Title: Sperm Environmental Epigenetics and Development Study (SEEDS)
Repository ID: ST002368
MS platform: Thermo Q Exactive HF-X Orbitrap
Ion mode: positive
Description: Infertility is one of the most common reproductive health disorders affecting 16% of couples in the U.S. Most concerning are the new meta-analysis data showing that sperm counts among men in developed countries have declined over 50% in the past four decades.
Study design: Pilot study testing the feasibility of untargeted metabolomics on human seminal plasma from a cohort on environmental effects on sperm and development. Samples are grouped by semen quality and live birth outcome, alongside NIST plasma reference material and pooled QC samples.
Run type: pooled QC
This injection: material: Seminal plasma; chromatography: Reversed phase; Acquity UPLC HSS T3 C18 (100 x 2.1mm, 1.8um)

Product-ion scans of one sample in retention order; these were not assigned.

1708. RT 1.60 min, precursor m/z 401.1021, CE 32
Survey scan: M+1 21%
mz,intensity
56.9651,131
147.9834,133
165.9939,203
184.0045,81
192.0334,142
194.0486,65
206.0126,57
220.0282,208
224.0226,47
238.0386,999
256.0492,482
356.0798,86
383.0922,46
384.0754,45
401.1017,951

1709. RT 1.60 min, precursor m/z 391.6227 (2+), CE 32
mz,intensity
70.0653,860
87.0553,850
116.0704,626
149.0229,925
152.0699,452
196.0611,647
254.0116,999
254.1236,598
277.0790,380
277.5732,731
285.5832,455
286.0868,704
308.0411,350
320.5966,404
326.0790,422
334.5949,810
383.1182,559
383.6163,504

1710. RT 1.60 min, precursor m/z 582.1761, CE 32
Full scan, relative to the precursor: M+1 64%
mz,intensity
147.9833,70
165.9941,56
192.0322,57
220.0277,128
238.0385,407
256.0493,160
356.0797,40
401.1017,999

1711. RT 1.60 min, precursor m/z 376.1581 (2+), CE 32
mz,intensity
70.0653,77
87.0552,40
112.0866,25
116.0709,84
136.0758,35
165.0548,39
182.0810,74
220.0277,24
238.0397,135
254.1241,28
256.0489,55
327.6311,136
328.1338,32
366.1014,33
367.6454,59
376.1577,999
386.2134,49
729.3232,33

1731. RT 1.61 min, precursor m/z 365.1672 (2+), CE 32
mz,intensity
70.0289,92
70.0653,999
87.0554,419
88.0395,201
98.0235,144
112.0870,67
116.0707,683
184.0709,114
195.0408,60
212.0666,73
327.1314,63
339.6301,80
348.1424,165
386.2112,119
501.2418,182
581.2043,84
598.2324,70
615.2678,98

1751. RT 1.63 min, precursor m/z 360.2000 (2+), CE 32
mz,intensity
84.0809,999
86.0965,388
106.0501,176
129.1024,680
198.1239,53
226.1189,96
244.1295,100
285.1691,79
293.6825,73
299.1659,57
307.6811,57
315.1352,61
337.1497,52
351.6868,244
352.1894,76
355.1618,67
360.2001,579
373.1744,74

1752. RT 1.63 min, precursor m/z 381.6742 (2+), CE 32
mz,intensity
84.0444,262
84.0809,160
102.0551,253
110.0715,331
129.1023,173
136.0759,576
148.0605,88
167.0930,155
178.0620,102
195.0873,255
202.0861,105
247.1075,302
265.1178,137
276.1548,158
323.0441,94
372.6695,999
373.1706,331
470.2353,99

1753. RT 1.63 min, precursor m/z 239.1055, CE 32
mz,intensity
98.0213,89
131.1182,50
142.0475,401
195.0741,652
239.1025,999

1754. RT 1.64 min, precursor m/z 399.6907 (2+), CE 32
mz,intensity
70.0651,72
72.0809,89
84.0448,121
102.0553,120
110.0715,724
112.0870,63
156.0770,472
183.1126,153
201.1221,91
267.1084,47
335.1703,112
367.6838,56
376.6884,51
385.2198,60
390.6861,375
391.1812,122
399.6907,999
643.2988,66

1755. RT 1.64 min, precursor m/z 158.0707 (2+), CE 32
mz,intensity
70.0650,196
80.9450,117
96.9627,97
112.0106,103
112.0758,111
112.5572,194
115.9700,111
116.9661,249
118.9540,116
126.5552,91
129.9857,243
130.9819,581
135.0679,999
135.5695,136
140.0062,171
144.0015,154
144.9977,325
156.0023,82

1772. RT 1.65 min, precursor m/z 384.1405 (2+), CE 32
mz,intensity
70.0652,153
195.0759,100
251.0341,63
254.1251,432
267.0395,152
268.0254,74
269.0969,179
269.5922,111
284.0662,331
309.5962,84
310.0829,77
318.6007,60
326.6072,118
335.6125,127
366.6232,134
375.1359,670
375.6324,257
384.1409,999

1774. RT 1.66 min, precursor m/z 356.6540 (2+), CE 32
mz,intensity
70.0290,98
70.0652,999
72.0804,75
84.0444,118
84.0808,85
87.0554,201
88.0395,238
102.0551,82
110.0714,554
112.0876,90
116.0707,466
130.0499,75
196.0607,75
209.1398,99
227.0676,88
348.1404,80
352.1633,122
598.2407,79

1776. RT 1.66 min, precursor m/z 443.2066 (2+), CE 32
mz,intensity
70.0650,74
72.0806,57
84.0447,71
102.0552,90
110.0714,927
183.1134,124
201.1232,87
262.0909,86
367.6830,154
376.6877,190
390.6845,176
399.6883,84
434.2022,354
434.7037,141
443.2062,999
514.2657,58
615.3088,62
643.2979,104

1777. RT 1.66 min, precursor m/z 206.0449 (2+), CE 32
mz,intensity
84.0444,999
102.0547,109
102.9480,117
116.0533,392
127.9562,208
144.9595,114
145.9670,417
159.9469,189
163.9782,209
177.9563,628
183.5340,331
185.0257,112
188.0024,110
191.9717,660
192.5402,193
203.0352,254
211.0395,249
283.0261,127

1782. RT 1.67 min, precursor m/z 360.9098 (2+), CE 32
mz,intensity
60.0447,55
84.0809,999
85.0845,54
86.0965,431
106.0500,160
129.1024,656
130.1056,47
198.1237,67
226.1189,97
244.1306,104
285.1684,62
293.6808,57
307.6772,48
351.6870,237
352.1891,87
355.1601,56
373.1725,67
501.2660,43

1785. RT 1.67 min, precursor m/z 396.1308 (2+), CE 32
mz,intensity
70.0649,683
87.0547,510
110.0702,271
123.0520,328
151.0487,257
152.0306,294
169.0587,341
170.0605,285
250.0491,460
268.0601,518
321.5872,237
351.0958,331
369.1130,453
369.6078,407
370.1008,218
378.1154,603
378.6179,999
379.0982,608

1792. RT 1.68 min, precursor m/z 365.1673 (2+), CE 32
mz,intensity
70.0297,102
70.0653,999
87.0554,489
88.0398,236
98.0252,121
112.0875,90
116.0707,805
184.0738,142
195.0440,93
212.0696,143
291.1086,101
339.6329,91
348.1407,227
356.6590,96
386.2134,154
501.2389,267
581.2079,111
615.2742,157

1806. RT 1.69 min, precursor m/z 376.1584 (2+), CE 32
mz,intensity
70.0654,61
87.0551,32
88.0215,36
110.0716,162
116.0710,58
127.0618,30
134.0272,237
195.0854,55
250.0765,31
327.6319,114
328.1329,26
366.1049,39
367.6434,65
376.1585,999
386.2155,56
500.2186,21
632.2715,24
729.3246,35

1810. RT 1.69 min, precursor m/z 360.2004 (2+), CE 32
mz,intensity
60.0447,50
84.0809,999
86.0965,403
106.0504,180
129.1023,670
198.1228,50
226.1202,101
240.1336,51
244.1295,111
285.1701,65
293.6823,77
299.1677,74
307.6808,56
351.6877,263
352.1878,88
355.1574,71
360.2003,599
373.1711,59

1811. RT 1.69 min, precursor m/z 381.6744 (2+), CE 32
mz,intensity
84.0446,247
84.0810,131
102.0551,220
110.0714,317
129.1025,126
136.0759,540
148.0600,86
167.0928,124
195.0877,227
202.0872,93
247.1082,318
265.1187,105
276.1559,157
363.6624,99
372.6696,999
373.1699,264
381.6797,80
470.2358,98

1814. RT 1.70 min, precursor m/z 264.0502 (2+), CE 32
mz,intensity
55.0182,197
57.0338,411
73.0285,299
85.0284,447
110.9755,351
113.0347,567
115.0391,473
133.0499,734
150.9817,842
168.9924,999
187.0031,320
198.0299,213
211.0027,289
223.0028,405
241.0135,201
253.0137,227
281.0197,370
395.0511,278

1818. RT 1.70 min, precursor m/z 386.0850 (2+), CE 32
mz,intensity
57.0338,174
85.0285,205
113.0346,418
115.0391,269
133.0496,598
150.9817,177
168.9921,235
198.0292,252
207.0346,144
208.0366,271
211.0029,148
223.0026,184
263.0086,473
264.0508,999
264.5521,173
281.0191,182
301.0343,131
395.0510,544

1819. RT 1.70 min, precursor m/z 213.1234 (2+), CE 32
mz,intensity
70.0653,999
110.0714,91
116.0707,391
184.9644,42
213.1233,920

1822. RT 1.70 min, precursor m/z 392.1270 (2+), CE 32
mz,intensity
70.0652,466
87.0552,435
116.0708,334
149.0232,238
196.0604,248
254.1246,331
277.0782,159
277.5755,285
286.0873,334
308.0459,156
320.5964,141
326.0706,214
334.5960,475
335.0940,211
374.6047,147
383.1203,269
383.6144,380
392.1263,999

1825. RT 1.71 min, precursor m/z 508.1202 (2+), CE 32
mz,intensity
85.0285,63
113.0347,242
115.0391,99
133.0497,245
168.9923,76
198.0294,101
207.0347,57
208.0367,113
211.0029,54
223.0027,81
263.0088,187
264.0506,999
264.5518,157
281.0192,84
301.0340,56
395.0511,274
413.0617,57
527.0936,58

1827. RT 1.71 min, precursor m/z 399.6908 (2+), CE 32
mz,intensity
70.0655,87
72.0810,121
84.0442,162
102.0554,121
110.0715,846
112.0871,64
156.0764,518
183.1127,149
201.1221,77
238.9771,84
241.1323,56
335.1677,128
368.1876,64
390.6863,333
391.1838,136
399.6914,999
514.2709,57
643.3004,61

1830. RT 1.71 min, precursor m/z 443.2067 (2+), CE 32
mz,intensity
84.0443,66
102.0550,81
110.0714,871
183.1126,130
201.1226,87
367.6825,158
368.1847,69
376.6877,196
378.6847,67
390.6853,181
391.1847,56
399.6927,94
434.2017,319
434.7011,120
443.2066,999
514.2646,57
615.3127,67
643.3068,106

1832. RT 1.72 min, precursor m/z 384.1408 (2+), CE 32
mz,intensity
70.0653,199
152.9978,67
195.0767,85
254.1249,491
267.0390,174
268.0245,102
269.0411,80
269.0961,204
269.5913,135
284.0660,350
309.5951,85
310.0829,85
326.6092,162
335.6154,138
366.6255,114
375.1361,748
375.6322,279
384.1401,999

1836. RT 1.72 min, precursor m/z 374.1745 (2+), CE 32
mz,intensity
84.0444,344
84.0809,180
101.0710,213
102.0549,214
110.0714,159
129.1024,265
130.0500,606
131.0535,205
136.0759,362
147.0766,999
148.0797,416
195.0872,223
228.0689,156
310.1402,104
311.1050,104
339.1022,111
365.6620,193
374.1731,605

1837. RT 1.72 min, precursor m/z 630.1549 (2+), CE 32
mz,intensity
113.0347,244
115.0392,78
133.0497,201
198.0292,76
208.0368,85
211.0020,47
223.0026,77
263.0088,156
264.0505,999
264.5522,141
283.0215,46
320.0638,83
386.0848,311
386.5852,70
395.0510,246
443.2066,105
443.7093,58
527.0933,88

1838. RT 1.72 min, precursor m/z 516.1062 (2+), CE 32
mz,intensity
113.0347,999
226.9756,62
238.9749,107
245.0752,58
278.9820,194
298.9963,84
317.0078,128
411.0228,156
543.0676,160

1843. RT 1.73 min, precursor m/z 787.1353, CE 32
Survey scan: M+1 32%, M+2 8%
mz,intensity
70.0288,95
184.9646,248
186.9704,70
202.9758,119
226.9744,321
238.9751,671
240.9904,147
244.9854,122
250.9740,124
256.9853,133
268.9856,275
278.9814,999
298.9956,409
317.0067,650
383.0154,52
411.0239,652
431.0361,55
543.0674,410

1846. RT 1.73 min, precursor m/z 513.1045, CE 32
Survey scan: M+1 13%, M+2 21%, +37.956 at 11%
mz,intensity
157.0077,369
171.0246,139
175.0191,238
191.0248,229
199.0189,172
215.0226,252
227.0253,187
229.0379,703
239.0243,213
241.0327,198
257.0351,999
259.0392,201
267.0508,195
269.0304,397
285.0414,472
287.0468,301
371.0637,136
401.0755,149

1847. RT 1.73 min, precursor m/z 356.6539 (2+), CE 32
mz,intensity
70.0653,999
84.0444,518
87.0556,151
88.0390,310
102.0549,468
110.0714,136
112.0879,120
116.0711,465
130.0502,396
136.0392,181
139.0500,102
181.0610,543
199.0714,272
209.0552,230
227.0650,519
311.1049,137
338.1013,134
356.6511,107

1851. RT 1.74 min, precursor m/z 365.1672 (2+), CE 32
mz,intensity
69.3584,109
70.0653,999
78.3894,93
87.0554,452
88.0393,228
98.0241,198
112.0872,141
116.0705,597
184.0712,159
195.0391,113
221.0675,325
243.5790,271
348.1446,164
356.6563,147
386.2267,137
501.2449,149

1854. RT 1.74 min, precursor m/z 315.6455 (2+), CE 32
mz,intensity
70.0653,999
84.0446,150
86.0967,65
102.0547,68
112.0870,98
116.0707,494
201.0101,54
219.0194,84
226.5993,79
249.6012,84
270.0546,62
298.0490,96
383.1672,142
426.2106,62
469.2123,46
497.2105,236
498.1974,328
499.1979,62

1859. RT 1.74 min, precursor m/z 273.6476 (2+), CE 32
mz,intensity
70.0289,744
72.0807,563
74.0237,163
84.0445,152
84.0808,357
101.0710,175
127.0503,130
129.1024,999
130.0858,168
145.0605,300
147.1130,238
173.0562,205
226.1186,441
240.1328,144
257.1615,257
258.1442,624
275.1708,179
431.2595,487

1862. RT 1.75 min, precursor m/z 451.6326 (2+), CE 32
mz,intensity
86.0962,229
113.0354,84
132.1025,312
147.0775,72
206.9483,69
223.0012,44
226.0151,66
234.1112,57
235.1119,61
236.1152,93
237.1151,54
263.0156,48
264.0529,90
302.7730,41
319.0382,42
320.0302,999
395.0496,160
527.0972,104

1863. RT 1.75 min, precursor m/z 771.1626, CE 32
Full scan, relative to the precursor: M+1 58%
mz,intensity
110.9754,246
150.9817,150
168.9923,356
170.9964,80
187.0024,216
211.0020,179
223.0025,260
229.0122,119
241.0147,167
253.0113,104
263.0090,324
281.0192,165
301.0347,167
319.0469,100
395.0508,999
413.0588,204
527.0955,490
545.1037,185

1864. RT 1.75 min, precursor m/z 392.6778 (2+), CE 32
mz,intensity
60.0449,90
70.0653,384
86.0967,289
104.0539,111
110.0720,116
129.1032,94
132.1024,428
149.0229,165
150.0274,130
213.0259,214
222.0313,203
244.0827,605
255.5343,336
256.0389,96
262.0928,999
264.5394,160
270.5364,344
275.0371,157

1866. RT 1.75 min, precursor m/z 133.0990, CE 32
mz,intensity
70.0733,99
86.0967,259
87.1002,999

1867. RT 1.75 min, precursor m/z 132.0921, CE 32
mz,intensity
69.0701,92
86.0965,999

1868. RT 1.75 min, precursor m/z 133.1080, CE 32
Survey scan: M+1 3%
mz,intensity
70.0733,92
86.0965,249
87.1001,999

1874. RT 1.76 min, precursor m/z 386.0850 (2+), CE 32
mz,intensity
57.0339,148
85.0284,182
113.0346,410
115.0392,221
133.0496,559
150.9810,179
168.9922,209
198.0296,224
207.0356,131
208.0361,220
211.0024,141
223.0022,184
263.0090,421
264.0508,999
264.5506,116
281.0188,157
301.0333,111
395.0516,504

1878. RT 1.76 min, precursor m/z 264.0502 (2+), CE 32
mz,intensity
57.0338,77
73.0284,55
85.0285,75
86.0965,708
87.1002,67
110.9755,46
113.0346,104
115.0389,78
132.1021,999
133.0498,129
133.1051,146
150.9815,65
168.9922,140
187.0031,145
223.0025,50
241.0137,49
281.0189,102
395.0504,51

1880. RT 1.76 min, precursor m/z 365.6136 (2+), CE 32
mz,intensity
70.0653,264
84.0444,52
87.0553,112
88.0391,55
113.0349,143
116.0709,181
157.5554,48
163.5546,40
172.5609,65
212.0638,78
221.0683,668
221.5698,91
235.0656,191
243.5792,999
244.0789,172
348.1398,51

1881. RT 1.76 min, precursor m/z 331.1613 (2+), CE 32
mz,intensity
72.0809,836
84.0811,200
85.0398,103
88.0396,486
101.0714,102
127.0500,155
129.1024,999
134.0458,102
145.0614,215
173.0558,193
209.0920,153
226.1179,279
239.1506,259
240.1340,306
262.1399,253
372.1853,249
373.1741,381
390.1990,218

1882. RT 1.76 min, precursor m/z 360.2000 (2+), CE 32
mz,intensity
69.9713,121
72.9358,164
84.0806,645
86.0962,689
113.0342,248
129.1028,415
134.0444,215
139.4789,129
149.1653,125
204.0308,999
205.0356,129
298.0347,283
316.0482,203
351.6880,240
360.1993,395

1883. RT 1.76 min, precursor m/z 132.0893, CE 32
mz,intensity
69.0701,92
86.0965,999

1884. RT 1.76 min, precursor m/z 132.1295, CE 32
mz,intensity
69.0700,80
86.0965,999

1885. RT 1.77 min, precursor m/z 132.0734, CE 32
mz,intensity
69.0700,92
86.0965,999

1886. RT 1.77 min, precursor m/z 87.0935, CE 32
mz,intensity
54.0058,45
57.0575,82
58.0602,109
59.0686,52
69.0698,95
70.0733,999

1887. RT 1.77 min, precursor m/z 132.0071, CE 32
mz,intensity
69.0700,90
86.0965,999

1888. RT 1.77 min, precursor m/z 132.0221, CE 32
mz,intensity
69.0700,89
86.0965,999

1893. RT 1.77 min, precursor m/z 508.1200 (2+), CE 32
mz,intensity
85.0284,74
113.0348,247
115.0385,93
133.0497,250
168.9933,78
198.0293,94
208.0371,119
223.0025,60
263.0082,191
264.0508,999
264.5509,139
281.0205,83
301.0334,59
386.0822,63
395.0512,327
413.0673,68
478.1237,177
527.0908,61

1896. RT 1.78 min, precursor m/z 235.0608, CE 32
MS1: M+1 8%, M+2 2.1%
mz,intensity
70.0653,14
175.0029,16
193.0144,18
235.0609,999

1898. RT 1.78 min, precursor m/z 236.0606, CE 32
mz,intensity
59.0119,6
59.0189,7
70.0650,11
84.0440,6
176.0045,10
194.0144,8
213.0786,10
219.0858,6
236.0627,999

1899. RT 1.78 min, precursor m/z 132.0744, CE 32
mz,intensity
69.0701,84
86.0965,999

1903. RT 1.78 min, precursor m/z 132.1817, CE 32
mz,intensity
69.0701,95
86.0965,999

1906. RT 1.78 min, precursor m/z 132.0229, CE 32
mz,intensity
69.0700,86
86.0965,999

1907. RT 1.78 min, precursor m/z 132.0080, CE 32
mz,intensity
69.0700,90
86.0965,999

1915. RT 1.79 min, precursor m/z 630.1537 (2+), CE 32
mz,intensity
112.0856,333
175.1219,346
176.0665,427
181.0619,304
190.1052,245
212.1038,276
386.2198,738
401.1767,670
501.2467,445
516.2070,349
533.2336,999
1196.2133,309

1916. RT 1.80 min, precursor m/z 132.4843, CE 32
mz,intensity
69.0700,93
86.0965,999
87.1000,64

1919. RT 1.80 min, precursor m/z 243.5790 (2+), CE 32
mz,intensity
70.0653,56
84.0445,115
102.0552,42
104.1072,49
148.5501,74
157.5549,84
163.5548,65
172.5604,109
186.0654,45
206.0633,44
212.0628,75
221.0684,999
221.5698,141
226.0654,108
230.0732,43
235.0659,79
243.5791,127

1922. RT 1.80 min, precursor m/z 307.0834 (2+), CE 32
mz,intensity
70.0654,129
76.0394,172
84.0445,740
86.0964,206
130.0499,999
131.0467,53
162.0232,81
177.0330,253
179.0498,146
231.0438,362
233.0595,64
235.0219,136
243.0465,124
257.0789,69
267.0551,61
275.5712,77
307.0878,103
355.0745,249

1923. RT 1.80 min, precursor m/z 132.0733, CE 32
mz,intensity
69.0702,77
86.0965,999

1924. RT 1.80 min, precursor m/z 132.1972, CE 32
mz,intensity
69.0702,90
86.0965,999

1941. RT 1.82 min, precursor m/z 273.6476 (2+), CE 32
mz,intensity
70.0289,800
72.0808,579
74.0238,188
84.0809,350
101.0714,191
129.1024,999
130.0864,208
145.0607,228
147.1134,240
157.0978,169
173.0556,218
226.1185,437
240.1349,186
257.1622,225
258.1451,609
273.6482,169
275.1718,164
431.2607,404

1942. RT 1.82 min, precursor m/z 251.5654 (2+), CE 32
mz,intensity
59.0369,142
70.0289,101
72.0811,88
84.0445,407
85.0282,78
88.0394,312
102.0551,686
187.1074,92
194.0527,81
205.0454,107
220.0490,207
229.0546,999
229.5550,167
326.0421,94
328.0592,274
352.0541,81
356.0562,116
369.0841,95

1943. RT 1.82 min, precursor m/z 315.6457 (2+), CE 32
mz,intensity
70.0653,999
84.0446,158
86.0962,42
102.0555,76
112.0872,67
115.0869,45
116.0708,472
226.5984,70
249.6024,84
355.1722,54
383.1678,141
426.2093,65
469.2166,50
497.2085,196
498.1967,335
499.1967,62

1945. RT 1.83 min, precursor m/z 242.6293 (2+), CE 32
mz,intensity
60.0447,377
84.0446,120
86.0965,504
87.0553,93
104.1073,194
110.0716,390
128.1073,111
156.0770,486
173.1286,999
183.9122,205
220.1199,146
221.0664,715
221.1040,90
225.0890,91
248.1137,223
249.0980,354
266.1252,215
267.1096,382

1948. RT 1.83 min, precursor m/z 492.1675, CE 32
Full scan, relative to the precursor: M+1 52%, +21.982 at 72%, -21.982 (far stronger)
mz,intensity
159.0167,49
173.0304,76
176.0343,63
176.0663,165
191.0409,325
219.0738,48
229.0579,76
231.0716,81
316.0900,75
328.0892,59
330.1010,49
334.0962,77
347.1301,289
377.1385,112
445.1365,104
462.1559,218
475.1448,77
492.1684,999

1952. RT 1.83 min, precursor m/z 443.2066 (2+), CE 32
mz,intensity
62.3938,71
82.1981,67
88.3876,72
110.0713,999
122.0136,74
136.1688,78
183.1127,98
209.1403,139
239.1408,81
251.0218,95
376.6910,206
381.6749,119
390.6872,266
425.1898,119
434.2042,146
434.7068,150
443.2108,979
486.2639,87

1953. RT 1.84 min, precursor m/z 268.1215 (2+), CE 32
mz,intensity
72.0809,43
84.0448,57
88.0393,44
106.0501,51
127.0868,47
136.0619,999
152.0714,40
187.1078,160
189.5212,61
215.1038,50
253.8814,56
286.1045,51
